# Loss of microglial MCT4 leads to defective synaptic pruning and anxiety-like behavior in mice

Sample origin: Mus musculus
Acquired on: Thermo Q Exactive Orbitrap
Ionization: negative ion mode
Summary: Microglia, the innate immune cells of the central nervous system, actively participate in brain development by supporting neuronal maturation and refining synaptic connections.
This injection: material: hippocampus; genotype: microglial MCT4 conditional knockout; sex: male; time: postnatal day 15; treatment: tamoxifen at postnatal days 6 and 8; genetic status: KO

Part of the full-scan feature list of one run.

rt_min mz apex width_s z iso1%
0.71 181.011 1.6e4 3 - -
0.71 287.008 1.3e4 3 - -
0.71 256.991 1.3e4 2 - -
0.71 181.965 1.3e4 4 - -
0.71 119.975 1.2e4 2 - -
0.71 445.016 1.1e4 2 - -
0.71 188.020 1.0e4 2 - -
0.72 136.890 7.6e4 3 - -
0.72 186.019 4.9e4 2 - -
0.72 194.945 4.4e4 3 - -
0.72 130.943 3.6e4 4 - -
0.72 237.988 2.7e4 4 - -
0.72 135.893 2.6e4 3 - -
0.72 176.935 2.5e4 3 - -
0.72 196.894 2.4e4 3 - -
0.72 221.957 2.3e4 5 - -
0.72 197.974 2.1e4 3 - -
0.72 220.959 1.4e4 5 - -
0.72 132.899 1.3e4 3 - -
0.72 228.965 1.2e4 3 - -
0.72 187.009 1.2e4 4 - -
0.72 150.937 1.2e4 2 - -
0.72 203.990 9.7e3 3 - -
0.72 114.935 7.9e3 2 - -
0.72 132.981 9.2e4 3 - -
0.72 118.965 5.7e4 3 - -
0.72 104.986 5.5e4 2 - -
0.72 146.960 4.6e4 3 - -
0.72 115.919 4.3e4 4 - -
0.72 108.995 4.1e4 4 - -
0.72 76.968 3.7e4 3 - -
0.72 146.996 3.3e4 2 - -
0.72 152.926 3.3e4 2 - -
0.72 172.957 2.7e4 5 - -
0.72 174.946 2.6e4 4 - -
0.72 270.003 2.0e4 3 - -
0.72 168.948 1.6e4 2 - -
0.72 194.936 1.5e4 2 - -
0.72 193.962 1.5e4 4 - -
0.72 201.024 1.3e4 4 - -
0.72 255.987 1.1e4 2 - -
0.73 188.971 8.1e4 4 - -
0.73 194.905 2.2e4 3 - -
0.73 192.964 1.2e4 3 - -
0.73 99.924 7.0e3 2 - -
0.74 167.043 8.7e4 3 - -
0.74 134.972 6.3e4 2 - -
0.74 122.966 4.8e4 2 - -
0.74 118.950 3.5e4 2 - -
0.74 369.021 3.4e4 3 - -
0.74 163.999 3.4e4 5 - -
0.74 115.000 3.3e4 2 - -
0.74 200.954 3.2e4 2 - -
0.74 176.043 3.2e4 2 - -
0.74 192.036 3.1e4 1 - -
0.74 240.996 2.8e4 2 - -
0.74 255.012 2.5e4 4 - -
0.74 177.967 2.5e4 6 - -
0.74 136.961 2.5e4 2 - -
0.74 174.955 2.3e4 4 - -
0.74 207.998 2.2e4 2 - -
0.74 189.007 2.1e4 4 - -
0.74 216.928 2.0e4 3 - -
0.74 151.000 1.7e4 2 - -
0.74 236.004 1.5e4 4 - -
0.74 259.970 1.2e4 3 - -
0.74 207.989 1.1e4 2 - -
0.74 266.005 1.1e4 3 - -
0.75 162.967 9.3e4 2 - -
0.75 220.887 8.0e4 1 - -
0.75 220.944 7.9e4 2 - -
0.75 116.958 7.7e4 2 - -
0.75 204.970 7.0e4 2 - -
0.75 176.983 6.7e4 3 - -
0.75 164.956 5.3e4 3 - -
0.75 178.972 4.4e4 5 - -
0.75 131.081 4.3e4 10 - -
0.75 180.951 4.3e4 2 - -
0.75 222.014 1.6e4 5 - -
0.75 213.049 1.4e4 3 - -
0.75 251.989 9.8e3 2 - -
0.76 250.897 1.0e5 2 - -
0.76 152.977 9.7e4 2 - -
0.76 232.965 9.2e4 2 - -
0.76 222.902 6.2e4 2 - -
0.76 168.951 5.9e4 2 - -
0.76 160.948 5.8e4 2 - -
0.76 316.927 5.6e4 2 - -
0.76 274.916 4.2e4 2 - -
0.76 288.932 4.1e4 2 - -
0.76 234.981 3.2e4 3 - -
0.76 236.917 2.9e4 2 - -
0.76 318.943 2.4e4 2 - -
0.76 300.953 2.3e4 2 - -
0.76 252.913 1.8e4 2 - -
0.76 191.994 1.5e4 3 - -
0.76 116.971 1.3e4 2 - -
0.77 182.967 8.2e4 4 - -
0.77 213.085 5.8e4 4 - -
0.77 332.901 5.5e4 2 - -
0.77 330.942 4.8e4 2 - -
0.77 246.981 4.6e4 3 - -
0.77 250.955 4.5e4 3 - -
0.77 332.958 4.4e4 3 - -
0.77 248.996 4.1e4 3 - -
0.77 430.878 2.9e4 2 - -
0.77 498.865 2.4e4 2 - -
0.77 236.939 2.1e4 2 - -
0.77 398.930 2.0e4 2 - -
0.77 316.985 1.9e4 2 - -
0.77 302.947 1.7e4 2 - -
0.77 299.006 1.6e4 7 - -
0.77 266.872 1.6e4 2 - -
0.77 320.880 1.6e4 2 - -
0.77 426.961 1.3e4 2 - -
0.77 284.916 1.3e4 2 - -
0.77 146.023 8.8e3 5 - -
0.77 264.971 8.0e4 3 - -
0.77 278.929 7.5e4 6 - -
0.77 348.932 6.3e4 5 - -
0.77 346.916 6.3e4 3 - -
0.77 346.974 6.2e4 3 - -
0.77 444.951 5.6e4 4 - -
0.77 263.012 5.5e4 3 - -
0.77 360.932 5.0e4 3 - -
0.77 428.919 4.0e4 2 - -
0.77 444.893 3.8e4 5 - -
0.77 376.906 3.8e4 5 - -
0.77 360.953 3.8e4 3 - -
0.77 344.958 3.5e4 3 - -
0.77 512.881 3.5e4 3 - -
0.77 430.935 3.3e4 3 - -
0.77 414.904 2.8e4 3 - -
0.77 331.000 2.7e4 3 - -
0.77 180.972 2.6e4 5 - -
0.77 496.907 2.6e4 2 - -
0.77 594.884 2.4e4 2 - -
0.77 428.977 2.4e4 2 - -
0.77 442.935 2.2e4 4 - -
0.77 510.922 2.2e4 2 - -
0.77 432.893 2.1e4 3 - -
0.77 412.945 2.1e4 2 - -
0.77 596.842 2.0e4 4 - -
0.77 414.961 1.9e4 2 - -
0.77 416.919 1.9e4 3 - -
0.77 580.868 1.8e4 2 - -
0.77 442.992 1.7e4 2 - -
0.77 362.911 1.7e4 6 - -
0.77 462.922 1.4e4 4 - -
0.77 592.925 1.2e4 2 - -
0.77 582.864 1.0e4 2 - -
0.77 364.888 9.3e3 2 - -
0.78 374.969 9.6e4 3 - -
0.78 278.986 9.2e4 4 - -
0.78 142.995 7.4e4 5 - -
0.78 360.989 7.0e4 3 - -
0.78 278.950 6.3e4 4 - -
0.78 373.010 4.1e4 3 - -
0.78 229.059 3.5e4 5 - -
0.78 358.995 3.2e4 2 - -
0.78 262.976 3.0e4 3 - -
0.78 528.855 2.4e4 5 - -
0.78 345.015 1.9e4 3 - -
0.78 264.934 1.5e4 7 - -
0.78 528.912 1.5e4 3 - -
0.78 524.938 1.5e4 2 - -
0.78 346.937 1.4e4 2 - -
0.78 542.891 1.4e4 3 - -
0.78 460.888 1.3e4 4 - -
0.78 212.090 1.1e4 8 - -
0.79 276.992 9.0e4 3 - -
0.79 460.925 5.8e4 4 - -
0.79 137.995 3.5e4 6 - -
0.79 456.972 3.0e4 2 - -
0.79 458.910 2.3e4 4 - -
0.79 127.995 1.9e4 4 - -
0.79 694.819 1.6e4 3 - -
0.79 526.954 1.4e4 2 - -
0.79 544.887 1.3e4 3 - -
0.79 690.902 1.3e4 2 - -
0.79 240.973 1.1e4 6 - -
0.79 500.977 1.0e5 2 - -
0.79 378.922 1.0e5 4 - -
0.79 584.938 8.7e4 2 - -
0.79 280.944 8.7e4 5 - -
0.79 376.927 7.2e4 4 - -
0.79 472.945 7.1e4 3 - -
0.79 294.924 6.7e4 5 - -
0.79 474.940 6.7e4 3 - -
0.79 227.101 6.6e4 3 - -
0.79 570.923 6.1e4 3 - -
0.79 158.994 6.0e4 4 - -
0.79 470.987 5.2e4 3 - -
0.79 485.003 4.5e4 2 - -
0.79 568.964 4.4e4 2 - -
0.79 387.026 4.3e4 2 - -
0.79 602.870 4.1e4 3 - -
0.79 458.966 3.9e4 3 - -
0.79 572.881 3.9e4 3 - -
0.79 624.873 3.9e4 3 - -
